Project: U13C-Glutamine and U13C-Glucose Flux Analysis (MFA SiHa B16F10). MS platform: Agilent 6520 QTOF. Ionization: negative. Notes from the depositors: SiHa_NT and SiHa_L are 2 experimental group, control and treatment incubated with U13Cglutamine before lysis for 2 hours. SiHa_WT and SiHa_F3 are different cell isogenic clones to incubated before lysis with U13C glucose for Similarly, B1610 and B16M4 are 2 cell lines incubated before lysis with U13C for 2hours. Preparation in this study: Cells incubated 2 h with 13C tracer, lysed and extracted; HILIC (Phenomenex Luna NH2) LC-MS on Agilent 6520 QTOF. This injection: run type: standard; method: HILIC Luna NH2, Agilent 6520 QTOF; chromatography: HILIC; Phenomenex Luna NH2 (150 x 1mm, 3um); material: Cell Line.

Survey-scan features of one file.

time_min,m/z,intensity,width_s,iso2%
18.90,234.916,6.0e3,33,-
18.91,156.938,9.9e3,24,-
18.91,478.883,3.4e3,29,23
18.91,324.929,2.6e3,23,-
18.95,503.998,7.5e3,22,-
18.95,78.960,6.9e3,21,-
18.96,426.022,9.6e4,21,3
18.96,244.952,2.4e4,19,6
18.96,322.929,2.2e4,23,-
18.96,166.975,2.0e4,21,3
18.96,400.906,9.4e3,26,22
18.96,148.964,9.0e3,21,-
18.96,448.002,7.7e3,21,-
18.96,382.896,2.1e3,22,-
19.01,980.016,6.8e5,3,4
19.01,955.971,1.4e5,3,31
19.01,119.036,1.3e5,3,-
19.01,805.984,9.0e4,3,2
19.01,1040.037,7.8e4,3,-
19.01,965.999,5.6e4,3,-
19.01,982.995,2.1e4,3,-
19.01,705.990,1.2e4,4,-
19.01,1176.232,1.1e4,4,-
19.01,999.919,1.1e4,3,106
19.01,996.009,8.1e3,4,-
19.01,880.018,7.6e3,3,-
19.01,691.973,6.5e3,4,-
19.01,1030.009,4.2e3,5,-
19.01,255.232,3.7e3,6,-
19.01,1031.980,3.4e3,8,-
19.01,1033.988,2.9e3,6,-
19.01,605.996,2.2e3,6,-
19.01,283.265,2.0e3,5,-
19.16,286.911,2.6e3,50,-
19.20,447.275,2.0e3,234,-
19.31,176.897,5.5e3,61,-
19.38,433.294,3.5e3,255,-
19.40,233.923,2.3e3,9,-
19.43,415.047,2.6e3,25,-
19.46,529.527,2.4e3,20,-
19.48,511.517,4.9e3,22,-
19.50,403.556,1.0e5,22,-
19.50,808.118,7.6e4,21,13
19.50,830.098,8.7e3,22,-
19.50,414.547,8.4e3,21,-
19.50,472.528,4.4e3,23,-
19.51,433.539,8.4e3,23,-
19.51,436.969,3.0e3,282,-
19.51,502.513,2.3e3,21,-
19.53,832.076,3.1e3,21,-
19.53,490.537,2.4e3,20,-
19.55,338.988,2.9e4,21,5
19.55,134.047,4.3e3,25,-
19.55,453.534,1.9e3,23,-
19.56,434.036,3.2e3,11,-
19.56,520.523,2.4e3,23,-
19.56,811.120,2.3e3,24,-
19.56,728.151,1.9e3,22,-
19.60,413.860,2.0e3,7,-
19.61,398.952,3.6e3,23,-
19.61,360.969,3.2e3,20,-
19.61,665.040,2.5e3,18,-
19.66,776.105,8.8e3,22,13
19.66,294.888,2.7e3,33,-
19.66,332.017,2.5e3,24,-
19.68,387.550,1.5e4,22,-
19.70,388.548,2.3e3,26,-
19.70,798.087,2.1e3,21,-
19.76,442.016,1.7e4,20,-
19.80,413.875,2.3e3,15,-
19.81,312.898,2.1e3,45,-
19.85,382.548,4.9e3,35,-
19.85,766.089,2.9e3,12,22
19.86,745.085,2.8e3,25,-
19.95,371.538,1.3e4,22,-
19.96,744.082,9.3e3,27,-
20.05,208.934,2.4e3,113,-
20.13,449.290,2.7e3,261,-
20.16,312.900,2.4e3,25,-
20.20,176.897,3.9e3,20,-
20.21,413.864,2.5e3,8,-
20.31,413.861,2.9e3,9,-
20.40,426.021,9.1e3,26,-
20.40,527.964,7.3e3,23,-
20.41,505.988,3.2e4,23,-
20.43,406.543,3.3e3,22,-
20.45,448.002,2.3e3,24,-
20.46,350.864,2.7e3,7,-
20.51,354.856,2.3e3,182,-
20.55,312.899,2.3e3,36,-
20.56,176.895,3.9e3,7,-
20.58,176.045,2.3e3,88,-
20.68,306.076,1.9e3,208,-
20.75,399.863,2.1e3,94,-
20.76,350.862,3.3e3,115,-
20.78,596.810,2.0e3,27,-
20.80,176.898,3.8e3,11,-
20.93,413.861,2.8e3,17,-
20.93,196.906,2.7e3,32,-
21.06,116.960,2.8e3,11,-
21.15,463.991,3.3e3,26,-
21.16,521.982,2.4e4,22,-
21.18,543.956,5.3e3,23,18
21.20,596.817,2.3e3,13,-
21.20,271.472,2.0e3,24,-
21.21,442.016,7.3e3,23,-
21.36,176.896,3.5e3,106,-
21.60,413.864,3.0e3,8,-
21.75,257.926,2.7e3,14,-
21.76,196.906,3.0e3,194,-
21.85,214.914,2.2e3,160,-
22.05,413.862,3.1e3,24,-
22.10,442.867,2.1e3,10,-
22.23,176.924,1.9e3,55,-
22.48,596.815,3.0e3,98,-
22.48,350.863,2.1e3,32,-
22.65,596.812,2.7e3,14,-
22.66,380.905,2.7e3,116,-
22.78,176.928,2.0e3,15,-
22.86,413.865,3.1e3,8,-
22.89,682.790,3.4e3,339,-
23.08,759.769,1.9e3,275,-
23.11,761.767,1.9e3,309,-
23.18,560.806,2.6e3,350,-
23.24,520.847,4.1e3,352,-
23.29,354.857,2.3e3,54,-
23.31,194.909,1.1e4,4,-
23.34,579.816,5.7e3,361,-
23.38,500.839,7.2e3,360,-
23.38,350.861,2.5e3,14,-
23.38,637.786,2.3e3,358,-
23.44,194.911,1.2e4,96,-
23.51,700.798,2.7e3,313,-
23.53,681.792,2.2e3,309,-
23.56,254.908,1.9e3,9,-
23.58,440.872,9.9e3,357,-
23.58,116.929,2.0e3,86,-
23.59,413.861,3.4e3,22,-
23.59,174.059,2.0e3,356,-
23.61,580.814,4.4e3,356,-
23.61,502.837,2.4e3,352,-
23.64,656.792,4.7e3,370,-
23.64,195.906,2.2e3,11,-
23.66,259.924,2.7e3,14,-
23.66,350.866,2.1e3,17,-
23.69,350.862,2.0e3,84,-
23.73,358.881,2.4e3,202,-
23.78,639.783,2.4e3,346,-
23.79,683.790,2.2e3,224,-
23.81,622.823,3.1e3,302,-
23.81,760.767,2.8e3,343,-
23.91,519.849,5.6e3,352,-
23.93,638.783,4.5e3,362,-
24.08,501.839,3.1e3,354,-
24.11,734.769,2.3e3,327,-
24.16,499.843,3.5e3,343,-
24.19,577.819,5.7e3,373,-
24.19,195.908,2.4e3,65,-
24.19,658.791,2.2e3,346,-
24.26,442.870,2.5e3,326,-
24.29,416.873,3.2e3,261,-
24.33,517.852,6.2e3,355,-
24.33,257.925,3.9e3,346,-
24.46,518.849,1.3e4,366,-
24.46,413.862,3.6e3,13,-
24.46,196.906,2.6e3,37,-
24.53,380.906,3.5e3,196,-
24.54,176.895,2.3e3,17,-
24.54,176.928,2.0e3,17,-
24.64,439.876,5.0e3,352,-
24.66,398.863,1.2e4,426,-
24.66,457.832,5.3e3,409,-
24.66,413.862,3.8e3,10,-
24.69,578.816,1.2e4,363,-
24.81,413.858,3.6e3,7,-
24.81,399.863,3.0e3,373,-
24.81,312.902,2.8e3,7,-
24.83,194.936,6.1e3,8,-
24.84,195.911,2.1e3,13,-
24.88,395.869,1.3e4,417,-
24.88,186.974,2.9e3,256,-
24.91,196.906,2.8e3,18,-
25.19,176.896,2.2e3,26,-
25.21,413.859,3.4e3,8,-
25.23,354.954,2.0e3,88,-
25.24,116.959,3.0e3,12,-
25.28,156.946,6.8e3,355,-
25.31,413.863,3.5e3,7,-
25.33,176.928,2.3e3,15,-
25.36,640.783,1.9e3,296,-
25.38,477.840,3.3e3,423,-
25.39,533.812,4.2e3,425,-
25.43,441.872,3.9e3,343,-
25.44,535.809,6.7e3,427,-
25.46,194.911,1.1e4,41,-
25.48,116.929,2.1e3,78,-
25.49,137.937,2.5e3,288,-
25.49,195.910,2.2e3,13,-
25.51,413.858,3.6e3,5,-
25.51,595.796,2.2e3,104,-
